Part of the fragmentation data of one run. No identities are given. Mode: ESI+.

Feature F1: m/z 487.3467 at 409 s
VS [>70%]: m/z 469.330, 487.350
M [10-30%]: m/z 423.338, 427.330, 439.323, 441.332, 470.337, 485.105, 485.329
W [<10%]: m/z 95.081, 107.084, 119.083, 159.117, 177.151, 187.111, 187.142, 217.141, 217.163, 249.150, 253.260, 265.192, 325.223, 363.298, 369.234, 381.316, 388.272, 409.366, 410.205, 424.324, 435.260, 447.282, 468.377, 471.329, 473.342, 484.346, 485.372

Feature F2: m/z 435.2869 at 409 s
VS [>70%]: m/z 435.286
S [30-70%]: m/z 433.320
M [10-30%]: m/z 135.120, 182.955, 367.158, 397.215, 416.185, 416.361, 419.352, 433.293
W [<10%]: m/z 107.089, 145.121, 171.079, 187.114, 211.041, 227.150, 239.135, 259.277, 274.011, 297.121, 307.281, 319.125, 341.178, 368.304, 373.056, 387.331, 390.297, 391.332, 396.323, 397.311, 399.352, 403.338, 415.264, 415.365, 418.336, 420.369

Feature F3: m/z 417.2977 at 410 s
VS [>70%]: m/z 417.297
M [10-30%]: m/z 415.281, 415.316
W [<10%]: m/z 95.087, 97.099, 109.099, 111.121, 123.119, 133.103, 141.057, 157.092, 167.989, 175.142, 190.093, 201.162, 207.140, 241.190, 261.034, 273.141, 325.304, 326.267, 331.102, 334.064, 347.211, 361.159, 363.800, 371.303, 372.343, 379.258, 379.308, 381.275, 391.182, 391.214, 399.322, 415.190, 415.225

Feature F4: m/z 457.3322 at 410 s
VS [>70%]: m/z 457.332
S [30-70%]: m/z 455.318, 455.349
M [10-30%]: m/z 97.100, 109.061, 121.098, 123.079, 135.043, 135.119, 137.054, 147.116, 149.130, 151.151, 153.054, 159.117, 175.148, 177.165, 189.127, 232.987, 234.157, 285.179, 298.226, 305.281, 340.283, 401.198, 411.332, 421.329, 423.321, 423.416, 436.330, 437.270, 437.362, 439.310, 439.348, 441.345, 454.344

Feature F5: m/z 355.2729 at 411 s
VS [>70%]: m/z 217.122, 331.304, 335.293
S [30-70%]: m/z 75.025, 102.067, 118.086, 129.064, 129.081, 158.075, 159.115, 169.097, 175.101, 181.028, 185.131, 189.076, 191.107, 201.098, 201.129, 203.098, 218.137, 231.133, 245.228, 256.011, 262.049, 271.167, 272.122, 285.179, 289.130, 291.132, 314.324, 321.289, 331.237, 337.331, 340.109, 353.216, 353.343

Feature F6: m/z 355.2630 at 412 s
VS [>70%]: m/z 97.099, 203.110, 217.121, 276.277, 336.308
S [30-70%]: m/z 81.069, 95.083, 97.063, 123.117, 145.104, 175.116, 179.178, 184.136, 190.998, 191.105, 191.182, 205.203, 218.139, 218.997, 219.117, 227.206, 246.237, 259.027, 271.174, 291.027, 299.101, 310.058, 315.184, 319.271, 326.710, 327.339, 331.308, 335.296, 339.274
M [10-30%]: m/z 201.022, 269.231

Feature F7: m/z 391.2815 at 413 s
VS [>70%]: m/z 391.286
W [<10%]: m/z 85.099, 111.121, 119.081, 121.062, 133.102, 143.102, 151.153, 155.104, 159.116, 168.171, 177.164, 207.053, 241.020, 245.087, 246.230, 247.171, 254.032, 261.177, 264.875, 275.146, 279.043, 310.109, 311.171, 320.205, 330.310, 337.150, 341.315, 347.180, 350.275, 355.159, 358.184, 370.200, 371.199, 371.300, 375.274

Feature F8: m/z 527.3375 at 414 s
VS [>70%]: m/z 527.336
S [30-70%]: m/z 247.133
M [10-30%]: m/z 507.371, 525.291
W [<10%]: m/z 83.083, 93.076, 147.078, 148.112, 159.079, 161.101, 171.117, 201.099, 203.039, 203.179, 233.104, 235.133, 240.164, 246.130, 257.148, 279.090, 302.223, 314.274, 363.340, 370.219, 382.665, 473.339, 489.317, 492.373, 494.262, 495.347, 508.370, 509.346, 510.335, 511.363, 525.255, 525.374

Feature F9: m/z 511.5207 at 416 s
VS [>70%]: m/z 256.265
M [10-30%]: m/z 257.265
W [<10%]: m/z 107.086, 115.956, 155.081, 181.015, 187.149, 207.033, 217.082, 219.210, 238.105, 241.146, 249.185, 251.152, 255.233, 258.268, 273.197, 299.151, 312.169, 312.878, 365.142, 385.225, 437.341, 444.279, 450.302, 466.677, 468.347, 469.307, 475.321, 479.215, 491.388, 495.304, 508.380, 508.413, 509.308, 509.354

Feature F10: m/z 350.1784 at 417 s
VS [>70%]: m/z 327.162
M [10-30%]: m/z 307.136, 309.150, 328.167
W [<10%]: m/z 101.055, 109.106, 121.102, 131.974, 139.029, 142.943, 146.990, 155.974, 186.795, 193.067, 195.063, 209.028, 219.084, 225.045, 233.215, 241.112, 255.034, 257.094, 261.041, 275.271, 305.121, 310.151, 311.150, 319.166, 325.142, 325.170, 326.171, 329.166, 331.300, 332.294, 334.312, 348.254

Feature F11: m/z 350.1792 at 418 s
VS [>70%]: m/z 327.163
S [30-70%]: m/z 309.156, 328.164
M [10-30%]: m/z 90.944, 95.084, 105.937, 119.084, 137.128, 151.023, 178.978, 262.047, 308.146, 310.158, 311.024, 325.147, 329.163, 333.287, 348.232
W [<10%]: m/z 126.982, 135.118, 140.958, 140.995, 146.973, 175.027, 184.955, 187.031, 191.038, 198.140, 203.069, 222.086, 241.043, 245.090, 271.235, 305.275, 333.145, 335.269

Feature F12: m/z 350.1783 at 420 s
VS [>70%]: m/z 327.161
M [10-30%]: m/z 151.022, 215.036, 307.139, 309.152, 328.159
W [<10%]: m/z 75.019, 84.087, 102.969, 106.941, 109.107, 140.998, 145.001, 152.025, 192.996, 197.028, 207.000, 217.059, 219.081, 219.097, 221.108, 233.046, 239.006, 239.239, 248.253, 265.041, 283.077, 307.099, 308.136, 310.151, 312.162, 313.200, 313.287, 315.264, 325.144, 333.217

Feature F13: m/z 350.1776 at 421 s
VS [>70%]: m/z 327.163
M [10-30%]: m/z 309.153, 328.163
W [<10%]: m/z 97.098, 101.937, 116.962, 136.952, 141.004, 146.971, 151.018, 152.150, 155.986, 165.036, 176.983, 188.987, 195.010, 196.014, 197.027, 215.040, 227.058, 234.057, 255.098, 259.114, 261.032, 287.273, 293.161, 304.235, 307.137, 308.141, 310.154, 314.240, 322.169, 325.163, 329.161, 332.090, 333.272

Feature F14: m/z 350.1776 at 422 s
VS [>70%]: m/z 327.160
M [10-30%]: m/z 178.979, 215.036, 309.150, 328.162
W [<10%]: m/z 98.065, 113.058, 133.096, 136.956, 151.021, 152.994, 155.984, 157.100, 165.075, 168.991, 180.961, 184.084, 194.001, 211.022, 211.201, 217.064, 219.081, 239.242, 243.032, 273.184, 307.136, 309.188, 310.157, 319.669, 325.129, 325.170, 326.168, 329.162, 333.279, 333.312, 345.255

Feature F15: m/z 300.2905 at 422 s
VS [>70%]: m/z 300.291
M [10-30%]: m/z 83.082, 85.101, 111.118, 279.159, 282.283
W [<10%]: m/z 84.091, 85.064, 95.081, 97.101, 100.077, 123.117, 125.134, 131.973, 155.085, 169.110, 171.120, 177.126, 177.172, 189.175, 197.133, 203.003, 223.074, 247.242, 250.144, 253.192, 257.133, 259.109, 264.278, 266.159, 269.044, 282.163, 285.693, 293.103, 298.287, 298.344

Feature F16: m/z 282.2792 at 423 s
VS [>70%]: m/z 282.281
S [30-70%]: m/z 265.259
M [10-30%]: m/z 83.085, 121.102, 125.133, 135.127, 247.249, 251.143
W [<10%]: m/z 85.026, 95.084, 99.082, 107.084, 109.098, 111.078, 131.975, 134.970, 135.108, 137.130, 159.118, 178.010, 178.994, 197.989, 200.016, 203.096, 213.109, 221.087, 226.022, 229.117, 238.099, 240.266, 242.161, 243.228, 250.133, 259.141, 259.165, 271.143

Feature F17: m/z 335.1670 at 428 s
VS [>70%]: m/z 335.167
M [10-30%]: m/z 333.151
W [<10%]: m/z 94.046, 95.083, 113.961, 117.067, 123.118, 137.097, 143.006, 146.093, 161.133, 162.969, 164.998, 168.991, 173.116, 173.962, 177.024, 178.975, 179.010, 191.142, 193.996, 213.044, 222.051, 237.058, 241.220, 243.068, 255.069, 283.108, 285.129, 292.999, 304.116, 331.134, 331.172, 332.168, 333.234, 333.280

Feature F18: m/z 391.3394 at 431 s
VS [>70%]: m/z 160.121, 233.055, 389.300
S [30-70%]: m/z 85.091, 89.055, 116.960, 121.101, 136.966, 143.086, 151.112, 154.942, 161.134, 162.025, 163.071, 185.137, 195.121, 196.122, 207.135, 217.201, 231.127, 235.201, 236.157, 254.968, 258.230, 285.186, 287.094, 301.214, 315.157, 326.160, 328.187, 339.086, 345.321, 348.209, 357.205, 371.195, 389.212

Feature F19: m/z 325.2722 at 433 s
VS [>70%]: m/z 325.273
M [10-30%]: m/z 304.148
W [<10%]: m/z 81.065, 95.095, 97.102, 101.095, 105.050, 109.100, 111.038, 111.079, 111.113, 116.996, 121.099, 129.094, 143.102, 143.141, 149.135, 154.981, 155.108, 191.165, 193.071, 199.172, 221.069, 245.228, 262.901, 263.279, 265.708, 268.139, 281.292, 293.162, 300.182, 305.189, 309.281, 311.720, 313.158, 323.288

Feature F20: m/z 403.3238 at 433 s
VS [>70%]: m/z 81.068, 121.099, 401.346
S [30-70%]: m/z 86.099, 93.065, 109.100, 117.113, 123.115, 131.083, 135.120, 161.100, 175.143, 195.849, 208.144, 241.199, 243.952, 247.144, 247.932, 255.169, 259.053, 264.133, 273.270, 275.168, 275.269, 281.009, 283.692, 301.073, 309.675, 325.991, 327.984, 341.184, 341.314, 368.995, 375.709, 383.364, 401.313

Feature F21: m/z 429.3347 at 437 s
VS [>70%]: m/z 429.337
M [10-30%]: m/z 381.322, 387.279, 411.286, 413.340, 427.320
W [<10%]: m/z 81.065, 85.029, 111.051, 119.084, 121.100, 123.082, 123.114, 131.077, 135.116, 159.121, 167.021, 175.118, 179.071, 239.243, 243.211, 258.132, 282.283, 287.280, 301.250, 333.279, 334.282, 371.346, 382.316, 393.333, 409.302, 409.345, 410.317, 410.358, 411.333, 412.366

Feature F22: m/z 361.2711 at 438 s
VS [>70%]: m/z 361.270
M [10-30%]: m/z 341.180
W [<10%]: m/z 91.053, 99.989, 115.959, 145.977, 149.094, 177.166, 178.951, 179.103, 187.148, 193.979, 201.155, 204.109, 205.119, 213.042, 226.050, 233.080, 233.961, 242.058, 244.207, 261.043, 265.093, 278.140, 281.282, 282.294, 295.104, 299.060, 321.162, 322.121, 323.164, 331.143, 337.189, 345.311, 349.189, 359.215

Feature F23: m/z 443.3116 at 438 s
VS [>70%]: m/z 443.315
M [10-30%]: m/z 95.083, 189.166, 191.184, 203.177, 423.323, 441.338, 441.374
W [<10%]: m/z 123.117, 134.096, 137.134, 147.081, 149.131, 161.133, 173.130, 199.148, 217.160, 217.194, 245.193, 283.238, 317.244, 347.267, 369.318, 399.372, 401.234, 405.341, 409.347, 413.127, 424.366, 425.337, 426.255, 427.335, 428.265, 432.807, 434.301, 441.272

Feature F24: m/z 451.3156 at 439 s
VS [>70%]: m/z 451.320
S [30-70%]: m/z 449.315
M [10-30%]: m/z 449.349
W [<10%]: m/z 81.069, 95.085, 97.063, 109.108, 121.096, 128.062, 129.973, 149.133, 157.102, 166.993, 177.134, 197.138, 229.188, 231.147, 241.075, 243.038, 257.147, 271.191, 280.175, 300.237, 327.310, 338.121, 361.315, 377.667, 389.295, 403.338, 405.340, 413.332, 417.336, 427.261, 431.394, 432.089, 435.388

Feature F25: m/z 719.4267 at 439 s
VS [>70%]: m/z 719.424
S [30-70%]: m/z 717.471
M [10-30%]: m/z 184.071, 406.747, 480.241, 508.280, 717.429
W [<10%]: m/z 135.121, 138.090, 167.038, 177.131, 195.027, 257.118, 269.227, 290.251, 293.211, 313.046, 322.930, 342.276, 376.142, 376.233, 397.240, 400.136, 400.232, 409.200, 411.228, 423.200, 467.727, 469.168, 478.323, 518.814, 555.822, 573.316, 576.321, 682.496, 716.401

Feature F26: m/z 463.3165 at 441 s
VS [>70%]: m/z 463.321
M [10-30%]: m/z 461.356
W [<10%]: m/z 81.066, 115.053, 131.087, 141.072, 141.170, 163.119, 169.090, 174.985, 194.203, 199.149, 207.209, 213.115, 216.177, 229.161, 303.681, 307.233, 330.137, 375.250, 400.191, 400.222, 417.728, 421.278, 427.318, 429.331, 434.348, 439.273, 440.850, 442.378, 443.357, 444.356, 445.207, 447.368, 449.320, 461.311

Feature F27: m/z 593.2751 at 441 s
VS [>70%]: m/z 593.276
M [10-30%]: m/z 485.270, 533.262, 549.240, 567.254, 568.260, 570.261, 573.309, 591.377, 591.423
W [<10%]: m/z 101.061, 107.091, 125.062, 269.151, 275.206, 372.283, 403.372, 427.282, 433.200, 447.207, 460.223, 461.225, 531.266, 531.363, 532.294, 555.277, 566.280, 569.254, 571.298, 573.277, 574.289, 574.414, 575.366, 590.386, 590.416, 591.341

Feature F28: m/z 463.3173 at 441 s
VS [>70%]: m/z 463.320
M [10-30%]: m/z 461.326, 461.348
W [<10%]: m/z 95.047, 95.084, 117.071, 123.119, 137.055, 164.992, 165.132, 181.101, 185.126, 199.148, 215.183, 216.922, 230.126, 267.206, 271.174, 285.168, 301.155, 323.255, 332.300, 347.303, 363.197, 368.217, 381.204, 382.204, 418.373, 425.292, 426.376, 427.359, 434.247, 445.372, 447.341, 451.316, 460.348

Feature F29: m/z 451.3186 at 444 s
VS [>70%]: m/z 451.320
W [<10%]: m/z 155.100, 161.132, 171.113, 172.943, 177.166, 187.114, 196.127, 201.023, 211.171, 229.196, 231.147, 233.151, 297.183, 319.161, 324.129, 361.310, 367.201, 367.302, 385.202, 403.218, 405.344, 407.329, 408.332, 409.239, 409.299, 411.256, 431.313, 433.302, 433.368, 434.332, 435.321, 437.338, 448.349, 449.304, 449.361

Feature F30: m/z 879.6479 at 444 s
VS [>70%]: m/z 451.318
M [10-30%]: m/z 452.320, 879.650
W [<10%]: m/z 184.077, 199.100, 237.996, 311.108, 365.302, 401.299, 403.288, 403.329, 406.288, 407.323, 411.327, 412.331, 426.214, 427.346, 437.299, 447.340, 448.348, 449.321, 449.367, 450.332, 450.371, 452.257, 453.329, 461.312, 461.360, 469.330, 477.371, 497.345, 509.347, 569.310, 876.594, 877.521, 877.597

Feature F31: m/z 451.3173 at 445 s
VS [>70%]: m/z 451.319
M [10-30%]: m/z 370.199, 435.330, 449.315, 449.355
W [<10%]: m/z 109.078, 185.134, 191.180, 203.144, 203.183, 239.157, 249.183, 255.225, 259.179, 271.105, 273.129, 307.129, 309.150, 311.167, 316.164, 327.188, 347.190, 352.194, 362.301, 399.360, 403.354, 407.322, 412.259, 414.330, 415.315, 419.312, 428.804, 433.282, 437.357, 439.327, 448.346

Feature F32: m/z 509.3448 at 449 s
VS [>70%]: m/z 509.343
M [10-30%]: m/z 507.363
W [<10%]: m/z 83.080, 97.058, 125.096, 127.077, 146.067, 159.115, 160.909, 201.170, 203.182, 230.950, 233.099, 233.199, 243.081, 255.200, 261.198, 273.215, 283.181, 285.044, 339.288, 381.220, 393.121, 430.793, 451.354, 452.333, 459.760, 465.331, 466.318, 469.335, 471.235, 475.373, 485.299, 489.387, 501.474, 506.368

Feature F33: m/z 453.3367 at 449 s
VS [>70%]: m/z 98.982, 437.341, 453.339
S [30-70%]: m/z 297.185, 435.321, 451.322
M [10-30%]: m/z 111.114, 119.086, 121.103, 129.123, 133.106, 135.071, 147.115, 165.095, 177.163, 185.134, 187.150, 191.144, 195.100, 200.156, 211.107, 219.134, 221.179, 227.099, 233.189, 235.166, 237.165, 263.166, 339.267, 357.238, 369.284, 370.193, 410.194, 411.254, 427.243, 433.371

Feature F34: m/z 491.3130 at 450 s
VS [>70%]: m/z 491.318
S [30-70%]: m/z 489.351, 489.389
M [10-30%]: m/z 489.292
W [<10%]: m/z 83.078, 105.076, 132.085, 132.956, 135.996, 155.106, 169.055, 180.934, 187.113, 191.054, 215.183, 237.148, 265.037, 271.205, 273.086, 273.971, 282.089, 299.263, 366.199, 371.180, 387.193, 409.229, 411.261, 425.221, 427.247, 429.263, 451.349, 457.344, 461.369, 470.360, 470.855, 488.247

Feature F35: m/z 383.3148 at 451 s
VS [>70%]: m/z 383.313
M [10-30%]: m/z 133.100
W [<10%]: m/z 86.055, 97.063, 97.101, 104.105, 121.098, 129.063, 130.982, 137.054, 148.082, 149.064, 159.115, 184.075, 188.920, 210.090, 210.967, 215.135, 219.140, 219.203, 225.020, 227.089, 243.135, 261.047, 271.267, 281.060, 285.036, 310.137, 331.332, 338.336, 355.299, 358.685, 360.334, 364.334, 365.334, 367.371

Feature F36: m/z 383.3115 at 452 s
VS [>70%]: m/z 383.314
M [10-30%]: m/z 363.335, 381.327
W [<10%]: m/z 79.053, 81.069, 98.975, 121.102, 123.118, 125.053, 132.960, 133.092, 135.122, 137.136, 138.137, 153.128, 155.024, 161.027, 161.133, 189.004, 199.029, 199.069, 261.251, 262.040, 269.146, 276.104, 295.126, 297.167, 299.134, 310.316, 337.190, 345.247, 346.324, 349.352, 365.345, 367.329, 381.222

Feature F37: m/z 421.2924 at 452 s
VS [>70%]: m/z 421.296
S [30-70%]: m/z 419.313
M [10-30%]: m/z 81.071, 121.100, 133.109, 134.105, 145.097, 149.135, 167.106, 177.139, 178.974, 193.153, 221.154, 227.140, 247.171, 253.195, 255.223, 297.276, 305.206, 335.169, 337.185, 355.187, 375.323, 403.318, 404.319
W [<10%]: m/z 171.006, 185.136, 194.126, 195.146, 199.146, 205.126, 246.221, 321.274, 347.257, 380.197, 408.298

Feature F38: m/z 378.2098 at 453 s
VS [>70%]: m/z 355.193
S [30-70%]: m/z 337.180
M [10-30%]: m/z 335.169, 356.196
W [<10%]: m/z 110.955, 121.096, 131.086, 132.957, 151.032, 174.109, 174.138, 178.982, 179.102, 179.955, 193.002, 212.002, 213.026, 237.055, 239.059, 257.086, 269.085, 329.139, 333.157, 335.123, 336.173, 337.278, 338.186, 339.178, 348.948, 353.185, 354.194, 357.194, 358.204, 376.292, 376.320, 378.208

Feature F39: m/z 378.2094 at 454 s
VS [>70%]: m/z 355.192
M [10-30%]: m/z 335.172, 337.180, 356.196
W [<10%]: m/z 85.102, 102.948, 115.958, 126.982, 159.121, 168.967, 168.999, 178.980, 182.976, 186.993, 189.999, 193.049, 226.060, 227.060, 241.054, 243.072, 245.042, 251.092, 252.085, 257.114, 266.900, 283.110, 333.150, 351.169, 353.183, 354.122, 354.202, 357.194, 358.192, 362.889, 376.200, 376.290

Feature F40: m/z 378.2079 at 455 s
VS [>70%]: m/z 355.194
M [10-30%]: m/z 337.178, 353.180, 356.193, 376.289
W [<10%]: m/z 95.083, 98.992, 100.073, 115.959, 122.063, 123.113, 128.966, 133.098, 159.140, 163.113, 167.000, 168.003, 177.060, 177.986, 189.036, 207.185, 237.112, 241.076, 270.056, 271.097, 285.139, 318.139, 322.309, 333.148, 335.166, 338.188, 339.189, 348.221, 354.172, 357.205, 376.324
